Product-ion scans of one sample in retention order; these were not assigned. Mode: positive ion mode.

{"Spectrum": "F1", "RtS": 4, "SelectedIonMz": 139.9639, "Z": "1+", "masses": [79.018, 88.023, 84.960, 70.013, 113.964, 72.937, 56.965, 120.024, 90.948, 131.975, 56.943, 102.970, 97.029, 125.024, 72.081, 86.026, 102.034, 98.060, 91.028, 61.008, 97.008, 118.963], "heights": [100, 46, 17, 16, 11, 11, 9, 6, 5, 4, 4, 3, 2, 2, 2, 2, 1, 1, 1, 1, 1, 1]}

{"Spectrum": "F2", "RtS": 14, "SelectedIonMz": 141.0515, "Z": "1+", "masses": [100.024, 82.014, 118.035, 101.025, 102.022, 83.015, 123.041, 79.018, 119.036, 84.011, 120.033, 88.023, 58.998, 141.051], "heights": [100, 33, 26, 13, 7, 4, 4, 4, 3, 2, 2, 1, 1, 1]}

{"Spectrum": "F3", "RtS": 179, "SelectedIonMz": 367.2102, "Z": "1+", "masses": [367.209, 149.096, 86.097, 81.070, 84.081, 148.112, 93.070, 349.200, 297.221, 107.086, 121.101, 135.117, 95.086, 120.081, 105.070, 145.102, 177.092, 131.086, 331.191, 70.065, 69.070, 133.102, 119.086, 159.117, 109.065, 107.049, 67.055, 109.101], "heights": [100, 10, 9, 7, 7, 7, 6, 6, 6, 6, 5, 5, 5, 5, 5, 5, 5, 4, 4, 4, 4, 4, 4, 4, 4, 4, 4, 4]}

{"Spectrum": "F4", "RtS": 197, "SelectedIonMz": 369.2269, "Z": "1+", "masses": [369.225, 95.086, 81.070, 109.065, 107.086, 121.102, 86.097, 145.102, 151.112, 109.101, 93.070, 133.102, 131.086, 119.086, 105.070, 123.081, 191.107, 95.049, 135.081, 173.097, 137.097, 161.096, 84.081, 147.117, 153.091, 123.117, 163.112, 99.044], "heights": [100, 45, 44, 42, 37, 37, 36, 32, 31, 30, 29, 28, 27, 27, 25, 24, 23, 22, 21, 21, 20, 19, 19, 19, 19, 18, 18, 18]}

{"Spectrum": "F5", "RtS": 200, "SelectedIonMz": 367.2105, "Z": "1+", "masses": [367.210, 163.112, 332.222, 107.086, 95.086, 81.070, 121.102, 350.233, 315.196, 93.070, 133.102, 119.086, 151.112, 145.102, 109.101, 167.107, 105.070, 285.185, 147.117, 86.097, 331.191, 109.065, 84.081, 135.081, 69.070, 95.049, 267.175, 269.190], "heights": [100, 14, 11, 10, 10, 10, 9, 9, 9, 8, 8, 8, 8, 8, 8, 8, 8, 7, 7, 7, 7, 7, 6, 6, 6, 6, 6, 6]}

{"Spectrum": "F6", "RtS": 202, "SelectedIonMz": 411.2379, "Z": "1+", "masses": [411.236, 93.070, 393.225, 105.070, 81.070, 371.183, 107.086, 353.173, 70.065, 109.101, 86.097, 119.086, 95.086, 91.054, 79.054, 69.070, 131.086, 109.065, 145.102, 84.081, 133.102, 67.055, 135.081, 147.081, 107.049, 121.102, 95.049, 159.117], "heights": [100, 22, 22, 22, 22, 22, 20, 19, 19, 19, 19, 18, 18, 18, 17, 17, 17, 16, 16, 14, 14, 14, 14, 13, 13, 13, 13, 13]}

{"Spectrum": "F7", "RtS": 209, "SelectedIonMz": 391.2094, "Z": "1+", "masses": [391.210, 81.070, 121.102, 95.086, 93.070, 149.024, 107.086, 109.102, 135.117, 119.086, 133.102, 123.117, 355.264, 105.070, 67.055, 86.097, 373.199, 147.117, 69.070, 321.243, 97.065, 109.065, 145.102, 337.238, 111.081, 139.112, 131.086, 159.117], "heights": [100, 19, 17, 16, 16, 15, 14, 13, 10, 10, 10, 10, 9, 9, 9, 9, 9, 8, 8, 8, 8, 8, 8, 7, 7, 7, 7, 7]}

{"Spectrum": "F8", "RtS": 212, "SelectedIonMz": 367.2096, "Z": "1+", "masses": [367.209, 332.222, 95.086, 107.086, 81.070, 297.222, 350.232, 109.101, 315.232, 119.086, 349.201, 121.102, 105.070, 133.102, 93.070, 145.102, 86.097, 69.070, 147.117, 109.065, 131.086, 159.117, 67.055, 79.054, 85.065, 123.081, 135.117, 123.117], "heights": [100, 12, 12, 11, 11, 9, 9, 9, 8, 8, 8, 8, 8, 7, 7, 7, 7, 6, 6, 6, 6, 6, 5, 5, 5, 5, 5, 5]}

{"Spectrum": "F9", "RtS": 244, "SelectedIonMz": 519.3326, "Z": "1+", "masses": [95.086, 107.086, 121.102, 81.070, 119.086, 93.070, 133.102, 86.097, 173.133, 109.101, 145.102, 159.117, 105.070, 131.086, 161.133, 109.065, 135.117, 175.149, 84.081, 149.133, 185.133, 149.096, 147.117, 70.066, 157.102, 189.128, 91.054, 99.081], "heights": [100, 91, 83, 80, 79, 77, 76, 72, 69, 68, 68, 64, 60, 59, 55, 55, 52, 49, 46, 46, 44, 43, 41, 41, 40, 39, 38, 37]}

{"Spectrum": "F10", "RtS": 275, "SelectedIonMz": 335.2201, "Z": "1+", "masses": [335.220, 81.070, 249.185, 121.102, 99.081, 95.086, 93.070, 107.086, 135.081, 228.048, 109.101, 147.117, 133.102, 119.086, 86.097, 250.188, 281.212, 111.081, 69.070, 105.070, 109.065, 95.049, 67.055, 135.117, 84.081, 137.097, 319.229, 202.051], "heights": [100, 11, 11, 10, 10, 9, 9, 9, 8, 8, 8, 7, 7, 7, 7, 7, 6, 6, 6, 5, 5, 5, 5, 5, 5, 5, 4, 4]}

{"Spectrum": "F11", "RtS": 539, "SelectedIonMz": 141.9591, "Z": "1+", "masses": [79.018, 88.023, 70.013, 56.965, 84.960, 120.024, 113.964, 72.937, 102.034, 86.026, 91.028, 102.970, 90.948, 97.029, 61.008, 131.975], "heights": [100, 39, 19, 8, 7, 4, 2, 2, 2, 2, 1, 1, 1, 1, 1, 1]}

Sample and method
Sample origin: Mus musculus
MS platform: Q-Exactive
Preparation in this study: Fecal pellets extracted in 50:50 methanol-water, dried, resuspended; Vanquish UPLC with C18 Kinetex column, Q Exactive, water/acetonitrile with 0.1% formic acid.
This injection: material: feces
Data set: assorted dataset
